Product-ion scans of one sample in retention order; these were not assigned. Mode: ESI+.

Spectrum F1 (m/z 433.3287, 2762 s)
85.0932 | 29 / 99.0653 | 15 / 127.0294 | 58 / 141.1015 | 67 / 148.9771 | 19 /
166.9778 | 3 / 209.0117 | 4 / 211.0175 | 3 / 239.1304 | 3 / 275.1721 | 93 /
289.0851 | 100 / 289.7360 | 2 / 293.1602 | 27 / 307.1641 | 26 / 318.9691 | 5 /
320.9480 | 32 / 322.1414 | 2 / 322.9730 | 27 / 345.1856 | 3 / 370.3245 | 3 /
375.3925 | 3 / 377.1504 | 3 / 388.2289 | 4 / 397.4558 | 2 / 415.3743 | 13 /
416.2731 | 5 / 424.9858 | 2

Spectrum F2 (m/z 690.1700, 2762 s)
184.0722 | 100 / 185.0761 | 7 / 223.0618 | 7 / 224.0626 | 4 / 225.0585 | 5 /
227.0408 | 3 / 281.0492 | 3 / 283.0465 | 5 / 286.0079 | 2 / 287.0039 | 4 /
299.0606 | 3 / 300.0612 | 3 / 301.0564 | 7 / 355.0667 | 5 / 356.0677 | 6 /
357.0659 | 20 / 358.0668 | 7 / 359.0629 | 9 / 361.0256 | 3 / 433.0847 | 2

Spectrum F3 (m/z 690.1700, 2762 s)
183.9575 | 99 / 184.9539 | 9 / 225.0442 | 5 / 267.0057 | 4 / 267.8786 | 4 /
268.9745 | 7 / 281.1476 | 4 / 299.0804 | 4 / 300.1587 | 5 / 355.0291 | 28 /
356.0915 | 40 / 357.0026 | 100 / 357.9965 | 50 / 359.0180 | 58 / 371.0524 | 30 /
372.2382 | 38 / 373.0347 | 99 / 374.0575 | 48 / 375.0309 | 56 / 375.8406 | 3 /
376.9898 | 4 / 431.1989 | 11 / 432.1342 | 4 / 433.1124 | 11 / 448.0041 | 3 /
449.1253 | 10 / 451.0635 | 3 / 505.3736 | 12 / 548.5469 | 10 / 549.5742 | 9 /
592.4474 | 4 / 630.3052 | 3 / 632.5189 | 4 / 671.5389 | 20 / 672.4720 | 23 /
673.1089 | 18

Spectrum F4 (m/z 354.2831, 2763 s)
103.0452 | 100 / 175.0326 | 72 / 267.0096 | 18 / 309.2117 | 2 / 336.3573 | 8 /
337.2145 | 35

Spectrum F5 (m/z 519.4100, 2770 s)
184.0450 | 4 / 253.1658 | 3 / 281.0979 | 9 / 295.2831 | 3 / 297.0247 | 2 /
319.1969 | 2 / 337.3500 | 3 / 351.1639 | 2 / 387.2045 | 4 / 406.3566 | 3 /
419.0042 | 3 / 420.4026 | 4 / 425.2896 | 8 / 431.3524 | 5 / 443.2102 | 9 /
445.3922 | 7 / 455.3837 | 5 / 456.2247 | 9 / 457.4332 | 4 / 459.3944 | 19 /
460.4807 | 5 / 461.5141 | 5 / 474.3644 | 48 / 475.3707 | 4 / 476.5510 | 3 /
477.4308 | 4 / 483.5115 | 4 / 484.2990 | 3 / 487.5412 | 3 / 491.4951 | 2 /
501.3022 | 100 / 502.4128 | 22 / 503.2271 | 15 / 504.2846 | 3 / 510.3802 | 3 /
511.1464 | 6

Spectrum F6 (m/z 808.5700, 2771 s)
184.0106 | 100 / 185.0111 | 21 / 186.0090 | 6 / 613.6210 | 3 / 623.5579 | 22 /
667.6270 | 4 / 721.6051 | 3 / 749.6300 | 2 / 790.5598 | 5

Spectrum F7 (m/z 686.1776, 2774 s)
149.0441 | 3 / 223.0622 | 47 / 225.0417 | 16 / 266.9964 | 3 / 281.0498 | 37 /
285.0082 | 24 / 297.0811 | 7 / 299.0602 | 44 / 341.0159 | 7 / 355.0680 | 100 /
359.0271 | 13 / 371.0987 | 2 / 429.0862 | 16

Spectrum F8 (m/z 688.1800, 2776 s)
91.9669 | 4 / 98.8524 | 4 / 102.9540 | 4 / 102.9558 | 4 / 184.0730 | 7 /
185.0345 | 4 / 223.0623 | 75 / 224.0627 | 18 / 225.0548 | 25 / 226.0421 | 8 /
227.0372 | 10 / 281.0499 | 46 / 282.0489 | 17 / 283.0460 | 30 / 285.0084 | 31 /
287.0051 | 12 / 297.0844 | 7 / 299.0598 | 55 / 300.0613 | 25 / 301.0573 | 38 /
341.0142 | 10 / 343.0160 | 9 / 355.0681 | 82 / 356.0688 | 51 / 357.0660 | 100 /
359.0290 | 10 / 360.0292 | 5 / 361.0249 | 12 / 429.0822 | 8 / 430.0876 | 10 /
431.0872 | 23 / 431.7367 | 4 / 491.8866 | 5 / 495.9772 | 5 / 511.2478 | 4 /
672.6759 | 4

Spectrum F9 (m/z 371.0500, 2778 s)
116.9675 | 15 / 159.0141 | 3 / 192.8963 | 2 / 195.0349 | 100 / 268.9485 | 9 /
310.9954 | 10 / 329.0059 | 11 / 353.0421 | 5 / 371.0527 | 6

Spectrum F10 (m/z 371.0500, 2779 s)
111.0134 | 3 / 128.9583 | 12 / 146.9560 | 11 / 194.9652 | 29 / 203.0292 | 3 /
237.0705 | 2 / 241.0525 | 10 / 252.9879 | 2 / 259.1289 | 40 / 286.9511 | 3 /
294.9593 | 13 / 310.9706 | 11 / 313.0189 | 3 / 314.2723 | 3 / 325.1576 | 4 /
328.9389 | 100 / 335.2013 | 2 / 353.0179 | 28 / 354.1026 | 3 / 355.0419 | 62

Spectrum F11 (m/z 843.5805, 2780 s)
100.8567 | 2 / 107.9070 | 2 / 111.0926 | 2 / 113.0999 | 2 / 121.9247 | 2 /
122.9087 | 2 / 123.0905 | 4 / 163.0857 | 7 / 174.8790 | 2 / 184.0721 | 42 /
185.0755 | 6 / 186.0766 | 4 / 193.0359 | 20 / 198.9727 | 13 / 219.0530 | 6 /
221.0670 | 100 / 234.0989 | 3 / 237.0621 | 5 / 259.0186 | 3 / 279.2633 | 4 /
302.2755 | 2 / 312.1459 | 2 / 320.3931 | 3 / 425.4084 | 2 / 450.2449 | 2 /
497.3645 | 2 / 527.1265 | 3 / 551.8604 | 3 / 623.5092 | 3 / 667.8696 | 3 /
825.5473 | 4

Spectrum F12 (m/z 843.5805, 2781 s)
183.9848 | 10 / 199.0307 | 5 / 221.0031 | 51 / 483.4174 | 11 / 518.6771 | 5 /
519.4958 | 4 / 547.5286 | 4 / 550.0856 | 4 / 583.4940 | 100 / 584.1788 | 6 /
598.5568 | 4 / 603.4005 | 32 / 620.8657 | 5 / 623.5570 | 7 / 644.6884 | 9 /
650.7393 | 3 / 651.6779 | 33 / 656.7518 | 11 / 657.6564 | 5 / 658.7177 | 77 /
660.2528 | 4 / 671.3927 | 3 / 689.6062 | 6 / 711.7533 | 4 / 745.7491 | 4 /
758.5396 | 6 / 769.6273 | 7 / 773.6298 | 3 / 783.5598 | 10 / 784.6195 | 11 /
785.6310 | 6 / 789.7278 | 4 / 798.6346 | 7 / 811.7196 | 7 / 825.6710 | 67 /
826.7417 | 11

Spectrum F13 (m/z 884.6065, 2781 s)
169.0354 | 3 / 184.0719 | 20 / 200.9816 | 3 / 250.0071 | 4 / 262.0484 | 4 /
267.8132 | 3 / 283.0182 | 5 / 344.7866 | 3 / 369.7414 | 3 / 441.0637 | 3 /
454.4570 | 3 / 454.4740 | 3 / 513.2343 | 5 / 615.1917 | 3 / 618.9725 | 3 /
655.5202 | 3 / 712.2169 | 3 / 743.4436 | 4 / 797.5004 | 42 / 884.6023 | 100

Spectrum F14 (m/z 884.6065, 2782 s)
258.0549 | 18 / 262.1730 | 6 / 283.0735 | 4 / 363.2070 | 4 / 446.2306 | 4 /
496.3744 | 7 / 524.3380 | 4 / 578.4169 | 5 / 580.0593 | 4 / 586.6577 | 3 /
600.3785 | 7 / 613.6462 | 5 / 618.3818 | 3 / 619.5790 | 5 / 624.6238 | 11 /
627.5940 | 68 / 628.6244 | 5 / 644.8297 | 6 / 699.6040 | 84 / 755.7218 | 4 /
783.6320 | 34 / 786.5310 | 6 / 792.5951 | 18 / 797.5186 | 100 / 798.5597 | 7 /
799.6084 | 4 / 802.6429 | 21 / 807.5638 | 3 / 821.6910 | 6 / 822.7029 | 3 /
824.5353 | 9 / 827.0077 | 6 / 828.5842 | 5 / 852.6141 | 14 / 866.5994 | 34 /
867.6761 | 8

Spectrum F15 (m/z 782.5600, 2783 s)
184.0129 | 100 / 185.0094 | 26 / 186.0824 | 7 / 565.6416 | 5 / 599.6271 | 2 /
641.6108 | 17 / 722.6453 | 2 / 723.5511 | 21 / 724.4412 | 3 / 737.6444 | 3 /
764.4457 | 7

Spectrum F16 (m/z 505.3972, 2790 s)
154.9387 | 4 / 174.0338 | 4 / 177.1317 | 5 / 213.2234 | 4 / 222.1763 | 3 /
223.1378 | 4 / 255.1781 | 3 / 261.2318 | 3 / 281.0813 | 6 / 281.9716 | 5 /
283.0398 | 5 / 317.9422 | 4 / 335.3000 | 8 / 341.6999 | 6 / 363.3781 | 3 /
374.3081 | 3 / 375.1890 | 4 / 393.0220 | 3 / 416.4263 | 3 / 417.3037 | 9 /
419.2547 | 3 / 428.2609 | 8 / 429.3583 | 3 / 431.3672 | 4 / 438.4241 | 5 /
443.3498 | 6 / 444.3922 | 5 / 447.2926 | 8 / 449.2873 | 6 / 455.3475 | 5 /
459.4858 | 4 / 460.3533 | 51 / 487.3543 | 100 / 488.4003 | 37 / 489.0984 | 11 /
497.2358 | 20

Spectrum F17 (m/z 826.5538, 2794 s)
183.9620 | 12 / 269.1749 | 3 / 341.3602 | 4 / 343.3132 | 3 / 612.7069 | 2 /
627.5854 | 100 / 628.5836 | 2 / 641.6744 | 30 / 642.6434 | 3 / 643.5588 | 3 /
685.6825 | 2 / 714.6520 | 4 / 725.5537 | 5 / 739.5848 | 8 / 741.6554 | 9 /
745.6519 | 2 / 766.6150 | 5 / 767.5386 | 18 / 768.5516 | 4 / 783.6301 | 2 /
791.6267 | 2 / 794.5913 | 3 / 808.5969 | 34 / 809.5494 | 6

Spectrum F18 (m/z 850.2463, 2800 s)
97.9358 | 4 / 120.9656 | 20 / 184.0723 | 14 / 192.8063 | 4 / 220.8276 | 4 /
222.0124 | 100 / 223.0163 | 12 / 224.0171 | 6 / 224.9698 | 4 / 238.0166 | 4 /
314.2831 | 4 / 355.0660 | 8 / 355.7664 | 4 / 574.8541 | 4 / 626.5027 | 4 /
650.5181 | 6

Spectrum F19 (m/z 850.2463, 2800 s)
221.9585 | 25 / 222.9178 | 8 / 267.0451 | 4 / 281.0546 | 12 / 297.1348 | 4 /
341.0635 | 7 / 355.0782 | 75 / 355.8881 | 3 / 371.1213 | 27 / 389.1143 | 3 /
429.1266 | 27 / 445.1593 | 23 / 503.1219 | 23 / 519.2065 | 7 / 576.5699 | 3 /
577.2596 | 11 / 593.2201 | 3 / 628.6261 | 2 / 650.6722 | 13 / 651.6360 | 5 /
748.5881 | 15 / 749.5675 | 5 / 799.1317 | 3 / 813.9092 | 11 / 815.1777 | 100 /
831.7347 | 5 / 832.7405 | 7

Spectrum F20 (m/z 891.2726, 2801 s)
238.1227 | 30 / 303.1398 | 32 / 339.2924 | 18 / 351.2271 | 37 / 485.3294 | 16 /
526.3884 | 19 / 582.5912 | 22 / 606.2982 | 32 / 607.2797 | 80 / 628.5896 | 17 /
650.6729 | 22 / 683.7255 | 35 / 684.7393 | 23 / 692.5797 | 39 / 704.8486 | 28 /
705.7271 | 58 / 706.5402 | 37 / 730.0374 | 18 / 731.6388 | 17 / 754.7351 | 16 /
782.2418 | 19 / 785.5328 | 22 / 793.7913 | 19 / 803.4940 | 59 / 804.5923 | 81 /
809.5220 | 19 / 830.6506 | 26 / 831.6608 | 84 / 832.7063 | 51 / 833.5623 | 27 /
840.7627 | 20 / 855.7374 | 27 / 858.5166 | 18 / 859.6306 | 64 / 872.6040 | 48 /
873.6823 | 100

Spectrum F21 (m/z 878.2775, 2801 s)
206.9545 | 2 / 223.0643 | 3 / 266.9548 | 9 / 281.0054 | 20 / 296.9814 | 3 /
340.9887 | 13 / 355.0578 | 100 / 356.0463 | 2 / 371.0693 | 28 / 429.0768 | 25 /
445.0946 | 26 / 503.1030 | 25 / 519.2094 | 10 / 577.0575 | 14 / 593.2131 | 3 /
695.5824 | 2 / 791.6014 | 6 / 813.6537 | 2 / 815.1970 | 51 / 819.6156 | 7

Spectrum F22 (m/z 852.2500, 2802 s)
267.0500 | 3 / 281.0459 | 5 / 283.0160 | 4 / 297.1095 | 2 / 341.0476 | 4 /
343.1217 | 2 / 354.9931 | 28 / 356.1263 | 15 / 357.0744 | 19 / 371.1501 | 8 /
372.1994 | 4 / 373.1029 | 5 / 429.1663 | 6 / 430.1087 | 3 / 431.1462 | 6 /
445.1003 | 6 / 446.1331 | 6 / 447.1669 | 9 / 503.1673 | 6 / 504.3394 | 4 /
505.1278 | 7 / 519.1416 | 3 / 521.2322 | 4 / 577.2510 | 2 / 578.2744 | 4 /
579.0952 | 8 / 595.0855 | 2 / 667.6868 | 3 / 765.4464 | 2 / 793.5796 | 5 /
815.4128 | 3 / 817.0571 | 100 / 817.7651 | 2

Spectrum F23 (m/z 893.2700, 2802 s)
287.9503 | 20 / 333.2609 | 15 / 508.5939 | 15 / 511.8194 | 23 / 522.2800 | 16 /
539.6907 | 14 / 552.4221 | 25 / 564.2302 | 17 / 605.6501 | 49 / 609.4319 | 22 /
611.6885 | 37 / 648.4297 | 43 / 652.4717 | 22 / 662.6519 | 19 / 707.4137 | 49 /
708.6804 | 100 / 747.4384 | 25 / 752.6251 | 55 / 754.0731 | 14 / 763.4282 | 27 /
778.0336 | 28 / 782.5304 | 33 / 789.4915 | 22 / 799.7328 | 19 / 805.7964 | 30 /
806.5968 | 36 / 808.5726 | 75 / 829.7462 | 14 / 831.6294 | 15 / 832.7810 | 22 /
833.8828 | 23 / 837.5750 | 33 / 845.3119 | 17 / 857.9449 | 24 / 874.7849 | 35 /
875.6725 | 66

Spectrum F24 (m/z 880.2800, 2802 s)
266.9996 | 8 / 268.0576 | 5 / 269.0069 | 6 / 281.0044 | 19 / 282.0692 | 9 /
283.0651 | 8 / 297.0933 | 5 / 341.0423 | 10 / 342.0345 | 6 / 343.0434 | 7 /
355.0085 | 77 / 356.0208 | 45 / 357.0302 | 60 / 371.0742 | 28 / 372.1701 | 13 /
373.1917 | 20 / 429.0708 | 15 / 430.0986 | 15 / 431.1712 | 19 / 445.1783 | 17 /
446.2306 | 8 / 447.1613 | 16 / 503.1664 | 14 / 504.1859 | 14 / 505.1052 | 16 /
519.3061 | 5 / 520.3015 | 5 / 521.2182 | 9 / 577.1215 | 6 / 579.1779 | 6 /
792.4890 | 7 / 793.6162 | 31 / 817.1760 | 100 / 820.5396 | 9 / 821.6599 | 5 /
862.6954 | 5

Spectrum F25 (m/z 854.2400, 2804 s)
184.0416 | 2 / 269.0861 | 4 / 281.0376 | 4 / 282.0300 | 2 / 283.0428 | 5 /
341.0720 | 3 / 343.0319 | 3 / 355.1141 | 11 / 356.1400 | 12 / 357.0308 | 26 /
358.0757 | 12 / 359.1916 | 5 / 371.1575 | 4 / 372.1475 | 4 / 373.1749 | 8 /
429.1529 | 2 / 431.1107 | 5 / 445.2166 | 2 / 446.1373 | 3 / 447.1556 | 5 /
448.1268 | 6 / 449.1819 | 7 / 505.1772 | 7 / 506.1362 | 3 / 507.0846 | 4 /
521.3528 | 3 / 579.1727 | 5 / 581.2129 | 6 / 669.7542 | 5 / 767.6066 | 3 /
794.5573 | 7 / 795.6177 | 3 / 803.3005 | 3 / 817.5879 | 4 / 819.1117 | 100 /
836.6195 | 3

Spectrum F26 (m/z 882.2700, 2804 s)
251.0640 | 9 / 280.9888 | 10 / 282.0640 | 15 / 283.0433 | 18 / 342.0449 | 7 /
343.1060 | 13 / 355.0754 | 58 / 356.0738 | 40 / 357.0862 | 83 / 358.1641 | 49 /
359.1211 | 23 / 371.1770 | 14 / 373.0707 | 28 / 429.2028 | 9 / 430.0686 | 10 /
431.1102 | 27 / 432.1012 | 10 / 433.1037 | 9 / 446.1653 | 23 / 447.2809 | 15 /
449.1897 | 9 / 504.3850 | 13 / 505.1755 | 13 / 506.1584 | 21 / 507.3027 | 18 /
519.2178 | 11 / 522.3090 | 13 / 581.2258 | 12 / 621.7332 | 10 / 622.6038 | 9 /
794.5592 | 51 / 795.6321 | 45 / 803.4513 | 12 / 817.5673 | 9 / 819.0090 | 100 /
864.3961 | 16

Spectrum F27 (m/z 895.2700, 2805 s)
259.1668 | 19 / 318.3167 | 20 / 388.1265 | 17 / 399.4468 | 18 / 450.3302 | 20 /
455.3063 | 24 / 506.0121 | 24 / 559.4040 | 18 / 566.3857 | 35 / 597.5521 | 66 /
610.4413 | 20 / 617.5161 | 23 / 626.1171 | 18 / 635.6573 | 34 / 647.6266 | 21 /
651.5850 | 22 / 652.7933 | 45 / 654.8238 | 21 / 710.6451 | 100 / 740.5730 | 21 /
747.9154 | 47 / 756.6632 | 23 / 765.4471 | 34 / 778.0236 | 23 / 779.7603 | 58 /
808.9296 | 23 / 831.5831 | 47 / 832.6743 | 26 / 835.5582 | 73 / 837.8319 | 20 /
838.5431 | 37 / 839.3757 | 18 / 841.7357 | 24 / 876.8611 | 73 / 877.8964 | 26 /
879.3777 | 22

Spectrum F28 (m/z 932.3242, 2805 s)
142.9098 | 2 / 233.0311 | 2 / 247.1461 | 3 / 286.9885 | 100 / 287.9925 | 14 /
304.9990 | 4 / 348.1670 | 6 / 349.1704 | 5 / 350.1784 | 2 / 485.2033 | 3 /
548.3271 | 2 / 576.2395 | 2 / 586.4174 | 2 / 616.5300 | 2

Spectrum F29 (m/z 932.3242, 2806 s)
206.1802 | 2 / 268.8953 | 5 / 286.9299 | 100 / 287.9751 | 11 / 348.2177 | 40 /
349.1553 | 23 / 572.4938 | 3 / 619.3217 | 2 / 627.6725 | 49 / 634.7048 | 2 /
647.4744 | 5 / 648.3896 | 5 / 667.6723 | 4 / 668.6248 | 5 / 672.7731 | 4 /
690.6337 | 2 / 733.6001 | 6 / 763.8549 | 2 / 770.5042 | 4 / 775.3453 | 3 /
811.7830 | 3 / 828.6399 | 4 / 845.3365 | 8 / 847.5500 | 6 / 858.6051 | 5 /
870.3427 | 4 / 872.2855 | 5 / 872.9185 | 10 / 874.6080 | 7 / 888.7906 | 4 /
896.6815 | 10 / 900.6205 | 4 / 904.8381 | 2 / 914.4169 | 25 / 915.3923 | 9

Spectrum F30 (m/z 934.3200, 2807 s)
91.9844 | 5 / 118.0209 | 6 / 123.1504 | 5 / 142.0053 | 5 / 159.1894 | 7 /
195.8697 | 7 / 221.8925 | 6 / 229.9370 | 5 / 283.0183 | 9 / 286.9886 | 100 /
287.9947 | 17 / 418.4303 | 5 / 504.0592 | 6 / 543.4595 | 5 / 644.4659 | 5 /
682.3653 | 7 / 868.4008 | 6

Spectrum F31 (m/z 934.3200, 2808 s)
283.0608 | 8 / 287.0109 | 100 / 288.1505 | 22 / 307.2047 | 3 / 309.1122 | 7 /
350.3698 | 4 / 465.3606 | 5 / 566.4449 | 4 / 629.1225 | 6 / 629.8208 | 17 /
650.6062 | 3 / 652.5302 | 4 / 660.3512 | 4 / 670.4072 | 4 / 673.5283 | 8 /
674.6940 | 40 / 692.6060 | 4 / 749.6583 | 5 / 752.8381 | 4 / 759.4513 | 5 /
788.5496 | 7 / 802.7633 | 7 / 815.7950 | 4 / 828.7787 | 19 / 847.7244 | 5 /
848.5469 | 3 / 871.7367 | 6 / 872.7281 | 9 / 874.7169 | 3 / 876.3425 | 15 /
877.4192 | 5 / 890.8890 | 5 / 898.8508 | 7 / 904.1086 | 5 / 915.9667 | 15 /
916.6763 | 35

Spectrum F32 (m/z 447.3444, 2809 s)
85.0893 | 15 / 99.0800 | 15 / 141.0707 | 67 / 148.9735 | 5 / 287.7537 | 2 /
289.1132 | 100 / 307.1546 | 28 / 431.0974 | 7

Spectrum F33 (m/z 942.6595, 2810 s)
331.9524 | 4 / 334.1306 | 6 / 360.1489 | 9 / 390.9220 | 4 / 544.3536 | 3 /
559.5526 | 4 / 605.5522 | 5 / 629.5231 | 5 / 643.5062 | 3 / 682.4570 | 7 /
757.5493 | 5 / 769.6473 | 4 / 780.6187 | 12 / 784.6697 | 5 / 794.5872 | 6 /
797.6399 | 10 / 801.3798 | 15 / 802.6455 | 14 / 821.4995 | 4 / 837.6189 | 4 /
842.6207 | 3 / 855.6620 | 12 / 857.6493 | 24 / 867.6090 | 6 / 879.7980 | 4 /
882.5891 | 4 / 883.5598 | 4 / 884.6793 | 7 / 885.5204 | 6 / 896.8894 | 3 /
900.1702 | 7 / 906.6035 | 10 / 910.6240 | 8 / 924.6953 | 72 / 925.8599 | 21 /
942.6625 | 100

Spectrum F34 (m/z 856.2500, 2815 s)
124.9993 | 4 / 184.0723 | 100 / 222.0124 | 3 / 769.4706 | 10

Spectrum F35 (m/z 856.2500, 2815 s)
184.0273 | 10 / 222.0787 | 1 / 356.1094 | 1 / 357.0388 | 1 / 358.1622 | 1 /
359.0771 | 1 / 373.1470 | 1 / 507.2080 | 1 / 671.6337 | 2 / 673.5647 | 1 /
755.6490 | 1 / 769.5521 | 12 / 796.6804 | 3 / 797.6136 | 2 / 820.6337 | 1 /
821.2466 | 6 / 837.8026 | 1 / 838.6570 | 1 / 856.2460 | 100

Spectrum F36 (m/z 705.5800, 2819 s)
184.0195 | 100 / 185.0173 | 30 / 186.0229 | 12 / 687.6337 | 15

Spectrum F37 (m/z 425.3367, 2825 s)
109.0956 | 3 / 137.1399 | 5 / 147.0816 | 3 / 173.1401 | 3 / 227.2685 | 3 /
239.2686 | 3 / 249.2057 | 4 / 251.0714 | 4 / 265.1169 | 3 / 267.1727 | 4 /
281.2838 | 4 / 287.2774 | 3 / 291.1783 | 3 / 295.3059 | 5 / 321.2461 | 3 /
325.2135 | 3 / 327.2970 | 4 / 337.2932 | 3 / 347.2859 | 3 / 350.4056 | 4 /
351.2307 | 4 / 355.0985 | 3 / 363.2670 | 8 / 365.2150 | 20 / 367.2829 | 18 /
369.3358 | 3 / 379.4321 | 8 / 380.3142 | 3 / 381.2863 | 7 / 382.2599 | 3 /
383.3861 | 7 / 389.2709 | 10 / 393.3230 | 5 / 407.3094 | 100 / 408.2782 | 27 /
415.6617 | 3

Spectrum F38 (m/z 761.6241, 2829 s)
183.9761 | 100 / 185.0286 | 21 / 281.0562 | 3 / 284.0396 | 5 / 430.0810 | 2 /
432.2693 | 2 / 433.2847 | 2 / 503.0977 | 3 / 504.3359 | 2 / 505.1245 | 4 /
506.2217 | 4 / 523.3751 | 4 / 576.6179 | 18 / 577.7463 | 3 / 578.4420 | 3 /
590.5651 | 8 / 599.4100 | 3 / 619.5164 | 4 / 620.5656 | 29 / 621.5630 | 9 /
629.5907 | 3 / 645.6073 | 3 / 673.7878 | 3 / 687.6368 | 2 / 701.2015 | 4 /
702.6095 | 12 / 708.4146 | 2 / 718.6348 | 21 / 719.6176 | 9 / 725.5951 | 7 /
726.6676 | 4 / 742.8870 | 4 / 743.7980 | 15 / 744.7083 | 4 / 761.6321 | 13

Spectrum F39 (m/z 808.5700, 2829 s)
184.0120 | 100 / 184.9798 | 22 / 185.9766 | 4 / 667.6512 | 3 / 748.5632 | 5 /
749.5833 | 8 / 789.7881 | 3 / 790.7382 | 5

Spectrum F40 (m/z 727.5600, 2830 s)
146.9810 | 11 / 522.5106 | 2 / 542.4873 | 11 / 543.4917 | 26 / 544.4943 | 84 /
667.4824 | 18 / 668.4857 | 100 / 727.5577 | 22

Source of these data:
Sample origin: Mus musculus
MS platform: LTQ Orbitrap Velos
Treatment: mock infection (PBS)
Method: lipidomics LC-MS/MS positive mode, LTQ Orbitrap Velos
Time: 4 days
Material: lung
Study: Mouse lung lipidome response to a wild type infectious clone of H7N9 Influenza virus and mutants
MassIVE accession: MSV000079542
